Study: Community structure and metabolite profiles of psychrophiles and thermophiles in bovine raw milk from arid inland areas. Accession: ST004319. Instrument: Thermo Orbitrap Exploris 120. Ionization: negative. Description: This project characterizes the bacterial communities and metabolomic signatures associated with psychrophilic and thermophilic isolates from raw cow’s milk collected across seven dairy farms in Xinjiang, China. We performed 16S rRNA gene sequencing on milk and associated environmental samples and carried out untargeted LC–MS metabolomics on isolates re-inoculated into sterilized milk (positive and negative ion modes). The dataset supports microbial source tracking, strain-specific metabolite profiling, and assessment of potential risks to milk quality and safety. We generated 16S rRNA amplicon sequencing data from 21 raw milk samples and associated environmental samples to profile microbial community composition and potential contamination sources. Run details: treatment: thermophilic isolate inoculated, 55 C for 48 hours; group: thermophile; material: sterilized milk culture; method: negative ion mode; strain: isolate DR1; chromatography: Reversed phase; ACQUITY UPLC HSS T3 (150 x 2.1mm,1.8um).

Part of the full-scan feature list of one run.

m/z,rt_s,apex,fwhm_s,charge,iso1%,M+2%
748.5717,323,1.9e4,3,-,-,-
193.0876,323,1.8e5,4,1,13,-
118.9273,323,8.2e4,5,-,-,-
699.1412,323,5.2e4,2,-,-,-
635.1275,323,4.2e4,2,-,-,-
799.0665,323,2.6e4,2,-,-,-
538.9868,323,2.1e4,15,-,-,-
735.0538,323,2.0e4,3,-,-,-
353.0322,323,1.9e4,2,-,-,-
816.5777,323,1.8e4,8,-,-,-
267.1973,323,1.8e4,6,-,-,-
327.2188,324,2.1e4,12,-,-,-
552.1827,324,1.8e4,5,-,-,-
315.2552,324,1.6e4,4,-,-,-
801.1729,324,9.6e4,2,1,28,-
469.2591,324,3.4e4,3,-,-,-
116.9342,324,2.2e4,3,-,-,-
901.0989,324,1.9e4,2,-,-,-
230.9096,324,1.8e4,3,-,-,-
531.1193,324,1.5e4,4,-,-,-
971.1874,324,2.1e4,3,-,-,-
208.9615,324,1.8e4,8,-,-,-
226.0726,324,1.5e4,2,-,-,-
180.9784,324,1.5e4,3,-,-,-
383.0721,324,1.2e5,3,-,-,-
317.0897,324,2.6e4,2,-,-,-
363.0660,324,1.7e4,2,-,-,-
272.9621,324,1.5e4,5,-,-,-
474.2874,325,3.0e4,6,-,-,-
347.2003,325,2.6e4,4,-,-,-
111.0091,325,1.7e4,3,-,-,-
807.5963,325,1.6e4,6,-,-,-
503.1009,325,1.5e4,4,-,-,-
123.9025,325,1.2e5,52,-,-,-
440.2434,325,7.4e4,3,1,28,33
459.0460,325,2.7e4,34,-,-,-
116.0357,325,2.0e4,14,-,-,-
198.0050,325,1.6e4,4,-,-,-
277.1488,325,5.1e4,3,2,42,-
467.2626,325,3.7e4,3,-,-,-
450.2722,325,3.5e4,3,-,-,-
367.1927,325,2.0e4,2,-,-,-
238.8925,325,1.9e4,2,-,-,-
194.8564,325,1.9e4,4,-,-,-
213.0563,325,1.7e4,2,-,-,-
373.0441,325,1.6e4,2,-,-,-
522.2028,326,5.4e4,3,-,-,-
553.2683,326,3.1e4,2,-,-,-
256.0946,326,2.7e4,24,-,-,-
171.0667,326,1.6e4,2,-,-,-
507.2629,326,5.4e4,2,1,36,-
429.2982,326,6.4e4,2,1,29,-
918.5248,326,3.5e4,3,1,65,52
270.9772,326,2.4e4,49,-,-,-
259.0000,326,2.1e4,4,-,-,-
199.1346,326,2.1e4,11,-,-,-
535.0038,326,1.8e4,19,-,-,-
534.1397,326,1.7e4,4,-,-,-
275.1695,327,2.5e4,2,-,-,-
239.0678,327,1.6e4,8,-,-,-
929.6087,327,1.6e4,5,-,-,-
481.2587,327,4.0e4,2,-,-,-
473.3287,327,3.2e4,4,-,-,-
382.9891,327,2.4e4,7,-,-,-
479.0196,327,2.2e4,14,-,-,-
555.1804,327,1.5e4,3,-,-,-
601.0467,327,2.6e4,3,-,-,-
331.2501,327,1.9e4,4,-,-,-
361.0819,327,1.8e4,9,-,-,-
404.1055,327,1.5e4,2,-,-,-
460.0111,327,3.5e4,32,-,-,-
255.1974,327,3.3e4,7,-,-,-
932.5425,327,2.3e4,2,1,62,-
642.0943,327,1.9e4,2,-,-,-
154.9992,327,1.8e4,7,-,-,-
152.0358,327,1.7e4,5,-,-,-
198.0051,327,1.6e4,3,-,-,-
913.2034,328,4.2e4,3,-,-,-
489.2147,328,3.0e4,4,-,-,-
471.2645,328,2.1e4,2,-,-,-
146.9663,328,2.0e4,11,-,-,-
212.8353,328,1.8e4,5,-,-,-
116.9345,328,2.6e4,7,-,-,-
297.2081,328,2.1e4,4,-,-,-
329.1536,328,1.9e4,5,-,-,-
466.0581,328,1.8e4,12,-,-,-
823.5848,328,1.6e4,5,-,-,-
285.0660,328,5.2e4,3,-,-,-
469.2588,328,4.9e4,3,-,-,-
125.0249,328,3.0e4,64,-,-,-
659.0127,328,2.2e4,8,-,-,-
122.0000,328,1.7e4,11,-,-,-
224.0278,329,1.6e5,3,1,11,-
225.0259,329,1.2e5,3,-,-,-
865.1847,329,9.0e4,2,-,-,-
439.2828,329,2.3e4,7,-,-,-
727.2424,329,2.2e4,2,-,-,-
338.9858,329,1.8e4,2,-,-,-
114.9369,329,1.8e4,13,-,-,-
913.5296,329,1.5e4,2,-,-,-
101.9342,329,1.5e5,8,-,-,-
389.1896,329,5.8e4,2,-,-,-
640.0038,329,2.2e4,4,-,-,-
394.0182,329,1.7e4,7,-,-,-
849.6006,329,1.5e4,4,-,-,-
597.0463,329,1.2e5,43,-,-,-
965.1098,329,2.5e4,2,-,-,-
312.0960,329,1.9e4,8,-,-,-
582.3434,329,3.6e4,3,-,-,-
866.1880,329,3.1e4,2,-,-,-
193.0359,329,1.9e4,5,-,-,-
623.0430,329,1.7e4,4,-,-,-
179.9895,329,1.7e4,3,-,-,-
800.5472,329,1.7e4,10,-,-,-
299.0791,330,8.1e4,2,-,-,-
561.3076,330,2.4e4,3,-,-,-
397.0585,330,2.3e5,26,-,-,-
763.1528,330,4.4e4,2,-,-,-
213.8804,330,4.3e4,38,-,-,-
387.0591,330,2.1e4,2,-,-,-
727.5304,330,1.7e4,2,-,-,-
208.9616,330,1.6e4,8,-,-,-
215.0334,330,1.5e4,6,-,-,-
429.2531,330,1.5e4,3,-,-,-
150.9983,330,1.5e4,4,-,-,-
605.0330,330,3.5e4,20,-,-,-
152.0358,330,2.0e4,3,-,-,-
863.0778,330,1.9e4,3,-,-,-
155.0104,330,1.7e4,8,-,-,-
419.0518,330,1.6e4,4,-,-,-
503.1006,330,1.6e4,3,-,-,-
164.0722,330,1.5e4,3,-,-,-
243.1973,331,6.6e4,4,-,-,-
200.9869,331,2.1e4,28,-,-,-
198.9890,331,2.0e4,25,-,-,-
538.9867,331,1.8e4,2,-,-,-
779.5649,331,1.7e4,3,-,-,-
394.8686,331,1.6e4,3,-,-,-
623.2577,331,1.6e4,3,-,-,-
255.0668,331,1.3e5,2,1,22,-
177.0926,331,1.1e5,2,-,-,-
421.8385,331,4.5e4,2,-,-,-
451.0877,331,4.0e4,3,-,-,-
554.1806,331,3.9e4,33,-,-,-
417.8450,331,3.5e4,2,-,-,-
369.1281,331,3.5e4,3,-,-,-
323.1697,331,3.3e4,11,-,-,-
330.9200,331,2.2e4,13,-,-,-
138.8905,331,1.9e4,4,-,-,-
111.0092,331,1.5e4,3,-,-,-
135.8952,331,1.6e5,28,-,-,-
411.0951,331,1.6e5,3,1,25,-
713.3103,331,1.3e5,5,1,51,37
419.8420,331,5.4e4,2,-,-,-
296.0863,331,3.9e4,3,-,-,-
425.1501,331,3.0e4,4,-,-,-
356.0200,331,2.3e4,17,-,-,-
316.7800,331,2.1e4,4,-,-,-
314.8965,331,1.9e4,10,-,-,-
375.1826,331,1.9e4,3,-,-,-
495.2748,331,1.8e4,2,-,-,-
381.2255,331,1.5e4,2,-,-,-
501.0565,332,1.8e5,32,1,46,-
644.9628,332,8.2e4,2,-,-,-
277.1818,332,8.1e4,4,1,26,-
284.1565,332,7.4e4,2,2,49,-
326.1887,332,7.1e4,3,-,-,-
406.0912,332,6.4e4,37,-,-,-
191.1084,332,6.2e4,2,-,-,-
379.1571,332,5.8e4,3,-,-,-
671.2627,332,5.3e4,2,-,-,-
791.2883,332,4.1e4,4,1,48,36
571.2914,332,3.7e4,2,-,-,-
699.1407,332,3.3e4,3,-,-,-
459.2034,332,3.0e4,2,-,-,-
396.1470,332,2.8e4,2,-,-,-
842.5935,332,2.5e4,6,-,-,-
441.1273,332,1.9e4,2,-,-,-
257.2130,332,7.1e4,9,-,-,-
691.3613,332,4.5e4,3,-,-,-
321.2210,332,3.1e4,3,-,-,-
215.8774,332,2.4e4,15,-,-,-
485.1354,332,2.3e4,3,-,-,-
355.1591,332,2.1e4,22,-,-,-
327.1813,332,2.1e4,4,-,-,-
405.2323,332,1.8e4,10,-,-,-
411.3853,332,1.8e4,2,-,-,-
426.2016,332,4.1e4,6,-,-,-
977.2159,332,2.7e4,3,-,-,-
833.6650,332,2.4e4,7,-,-,-
183.9893,332,2.2e4,24,-,-,-
801.1736,332,2.2e4,2,-,-,-
629.1738,332,1.9e4,11,-,-,-
856.6087,332,1.6e4,9,-,-,-
598.0471,332,7.1e4,32,-,-,-
119.0354,332,2.2e4,2,-,-,-
238.8924,332,1.9e4,5,-,-,-
586.0831,332,1.7e4,3,-,-,-
162.0494,332,1.6e4,6,-,-,-
451.1480,332,1.5e4,2,-,-,-
238.9135,333,1.1e5,84,-,-,-
705.3768,333,3.7e4,3,1,38,-
237.9172,333,3.2e4,18,-,-,-
257.1766,333,2.2e4,4,-,-,-
115.0405,333,2.2e4,8,-,-,-
216.8611,333,1.8e4,4,-,-,-
929.1979,333,6.3e4,3,1,41,-
300.2551,333,5.4e4,3,-,-,-
180.9898,333,1.8e4,2,-,-,-
137.9871,333,1.6e4,4,-,-,-
101.9342,333,1.7e5,5,-,-,-
125.9005,333,5.8e4,81,-,-,-
657.0132,333,3.5e4,14,-,-,-
425.1101,333,2.3e4,6,-,-,-
531.1195,333,2.3e4,8,-,-,-
868.6471,333,2.1e4,1,-,-,-
144.0671,333,1.8e4,6,-,-,-
640.0032,333,1.8e4,5,-,-,-
555.1788,333,1.6e4,4,-,-,-
212.1044,333,1.5e4,2,-,-,-
223.1346,334,1.5e5,3,1,18,-
269.0464,334,8.6e4,3,-,-,-
552.1826,334,2.8e4,17,-,-,-
100.9357,334,2.5e4,3,-,-,-
182.9939,334,1.9e4,4,-,-,-
711.3150,334,2.0e5,2,1,55,-
313.2395,334,1.8e5,3,-,-,-
409.1003,334,9.4e4,2,-,-,-
427.0785,334,6.1e4,3,-,-,-
789.2930,334,5.8e4,2,1,50,-
771.2819,334,4.7e4,2,1,60,45
189.0230,334,3.8e4,2,-,-,-
439.0535,334,2.6e4,4,-,-,-
271.1208,334,1.9e4,5,-,-,-
729.2365,334,1.6e4,1,-,-,-
359.0848,334,1.0e5,36,-,-,-
464.0753,334,1.0e5,3,-,-,-
669.2686,334,7.2e4,2,1,40,-
424.1046,334,4.6e4,2,-,-,-
394.1529,334,2.2e4,1,-,-,-
345.1712,334,1.9e4,2,-,-,-
437.0573,334,8.2e4,3,-,-,-
283.0621,334,2.5e4,1,-,-,-
255.9688,334,2.0e4,5,-,-,-
658.0140,334,1.9e4,18,-,-,-
122.0001,334,1.9e4,2,-,-,-
138.9711,334,1.9e4,7,-,-,-
519.0161,335,3.9e4,3,-,-,-
375.2762,335,3.3e4,4,-,-,-
182.0101,335,2.3e4,36,-,-,-
138.8905,335,1.9e4,4,-,-,-
329.1533,335,2.0e4,1,-,-,-
214.8333,335,1.7e4,2,-,-,-
817.5802,335,1.7e4,4,-,-,-
504.0562,335,1.6e4,4,-,-,-
342.2657,335,8.7e4,2,1,24,-
623.0438,335,2.4e4,7,-,-,-
411.3852,335,2.1e4,3,-,-,-
441.1934,335,2.0e4,4,-,-,-
166.9991,335,2.0e4,7,-,-,-
629.2056,335,1.9e4,2,-,-,-
343.2498,336,8.0e4,3,-,-,-
442.1922,336,3.7e4,2,-,-,-
256.8470,336,2.8e4,36,-,-,-
143.0354,336,1.7e4,1,-,-,-
534.1406,336,1.5e4,4,-,-,-
335.0524,336,7.2e4,3,-,-,-
130.9991,336,3.8e4,28,-,-,-
827.1660,336,2.6e4,3,-,-,-
495.2747,336,2.3e4,2,-,-,-
835.6217,336,2.3e4,6,-,-,-
180.0671,336,1.9e4,10,-,-,-
461.0087,336,1.8e4,2,-,-,-
234.8207,336,1.6e4,6,-,-,-
396.0622,336,1.3e5,26,-,-,-
437.2227,336,1.2e5,2,1,20,-
660.1747,336,8.0e4,2,1,34,-
633.1556,336,7.2e4,3,1,37,-
715.1144,336,4.0e4,2,-,-,-
134.0477,336,3.6e4,41,-,-,-
334.0515,336,2.2e4,7,-,-,-
599.0448,336,5.9e4,39,-,-,-
299.2237,336,3.5e4,20,-,-,-
639.0027,336,3.4e4,31,-,-,-
865.1852,336,3.1e4,5,-,-,-
385.3083,336,2.8e4,3,-,-,-
196.8538,336,1.8e4,6,-,-,-
930.6116,336,1.7e4,5,-,-,-
286.9872,337,2.4e4,30,-,-,-
393.1022,337,2.1e4,8,-,-,-
648.4710,337,1.9e4,4,-,-,-
147.0303,337,1.6e4,2,-,-,-
533.1386,337,4.4e4,25,-,-,-
305.1048,337,3.3e4,2,-,-,-
993.2106,337,3.2e4,3,-,-,-
943.2846,337,2.4e4,2,-,-,-
146.9223,337,2.2e4,4,-,-,-
409.2460,337,2.1e4,12,-,-,-
312.0960,337,1.9e4,6,-,-,-
299.0995,337,1.8e4,3,-,-,-
344.2534,337,1.6e4,2,-,-,-
423.2878,337,1.1e5,5,1,34,-
423.0814,337,8.5e4,24,-,-,-
183.0304,337,2.4e4,36,-,-,-
213.0263,337,1.6e4,2,-,-,-
763.1530,338,3.4e4,9,-,-,-
377.0866,338,3.1e4,29,-,-,-
849.6515,338,2.6e4,5,-,-,-
271.1207,338,2.1e4,10,-,-,-
183.9892,338,1.7e4,2,-,-,-
543.2895,338,1.7e4,2,-,-,-
413.2585,338,3.4e4,4,-,-,-
194.8562,338,2.3e4,5,-,-,-
395.0781,338,1.9e4,3,-,-,-
255.1972,338,1.7e4,4,-,-,-
208.9615,338,1.6e4,2,-,-,-
863.0782,338,1.6e4,2,-,-,-
419.3026,338,3.2e4,4,-,-,-
114.0565,338,2.7e4,27,-,-,-
146.9663,338,2.0e4,5,-,-,-
604.0706,338,1.8e4,3,-,-,-
330.9993,338,1.8e4,5,-,-,-
255.9688,338,1.7e4,3,-,-,-
597.3075,338,3.3e4,2,-,-,-
359.2712,338,2.8e4,6,-,-,-
239.9136,338,2.8e4,23,-,-,-
369.1383,338,2.5e4,3,-,-,-
527.2914,338,2.1e4,3,-,-,-
164.9278,338,1.8e4,3,-,-,-
114.0201,338,1.7e4,4,-,-,-
118.9273,339,7.8e4,4,-,-,-
503.0567,339,5.5e4,20,-,-,-
433.2373,339,4.8e4,9,-,-,-
300.2552,339,3.8e4,5,-,-,-
350.0409,339,2.8e4,26,-,-,-
115.0041,339,2.3e4,7,-,-,-
874.6708,339,2.2e4,11,-,-,-
370.3417,339,2.2e4,4,-,-,-
588.1280,339,2.1e4,5,-,-,-
198.0049,339,2.1e4,5,-,-,-
429.1989,339,1.9e4,17,-,-,-
361.0819,339,1.8e4,4,-,-,-
419.0516,339,1.7e4,3,-,-,-
405.0905,339,2.3e5,40,-,-,-
399.0559,339,4.1e4,8,-,-,-
337.1984,339,3.9e4,2,-,-,-
116.9344,339,2.4e4,4,-,-,-
592.4687,339,2.2e4,9,-,-,-
145.0511,339,1.9e4,2,-,-,-
327.2189,339,1.8e4,3,-,-,-
876.5092,339,1.7e4,5,-,-,-
697.3932,340,3.5e4,3,-,-,-
301.2394,340,3.3e4,10,-,-,-
495.2748,340,3.0e4,3,-,-,-
977.2158,340,2.9e4,8,-,-,-
794.5502,340,2.7e4,10,-,-,-
654.1649,340,1.8e4,2,-,-,-
728.5332,340,1.8e4,5,-,-,-
315.2551,340,9.2e4,3,1,24,-
459.2044,340,4.9e4,2,-,-,-
304.0446,340,4.1e4,2,-,-,-
582.0345,340,2.9e4,15,-,-,-
407.1875,340,2.6e4,5,-,-,-
285.0777,340,2.4e4,2,-,-,-
360.2760,340,2.4e4,3,-,-,-
555.2860,340,2.2e4,2,-,-,-
730.5787,340,2.2e4,6,-,-,-
341.1800,340,2.0e4,3,-,-,-
111.0092,340,1.7e4,4,-,-,-
199.1346,340,1.6e4,3,-,-,-
475.0362,340,1.6e4,2,-,-,-
173.9578,340,1.5e4,3,-,-,-
360.0855,340,3.6e4,25,-,-,-
395.2448,340,2.9e4,3,-,-,-
210.0778,340,2.7e4,4,-,-,-
483.0489,340,2.6e4,32,-,-,-
407.2471,340,2.4e4,10,-,-,-
642.2709,340,2.0e4,6,-,-,-
755.3409,341,1.3e5,2,1,53,21
281.0464,341,7.0e4,2,-,-,-
453.1269,341,5.8e4,2,-,-,-
327.2551,341,4.6e4,12,-,-,-
905.5429,341,2.3e4,6,-,-,-
166.0515,341,1.9e4,3,-,-,-
481.3327,341,1.9e4,6,-,-,-
824.5818,341,1.8e4,4,-,-,-
183.9892,341,1.6e4,4,-,-,-
833.3187,341,3.9e4,2,1,54,-
275.2025,341,2.9e4,3,-,-,-
713.2955,341,2.8e4,2,-,-,-
815.3079,341,2.4e4,2,-,-,-
505.3028,341,2.4e4,2,-,-,-
201.9067,341,2.3e4,22,-,-,-
515.2178,341,1.9e4,6,-,-,-
241.0575,341,1.9e4,3,-,-,-
829.5813,341,1.6e4,3,-,-,-
101.9342,341,2.1e5,7,-,-,-
501.0716,341,1.0e5,3,-,-,-
537.2294,341,3.5e4,2,-,-,-
463.3293,341,3.3e4,4,-,-,-
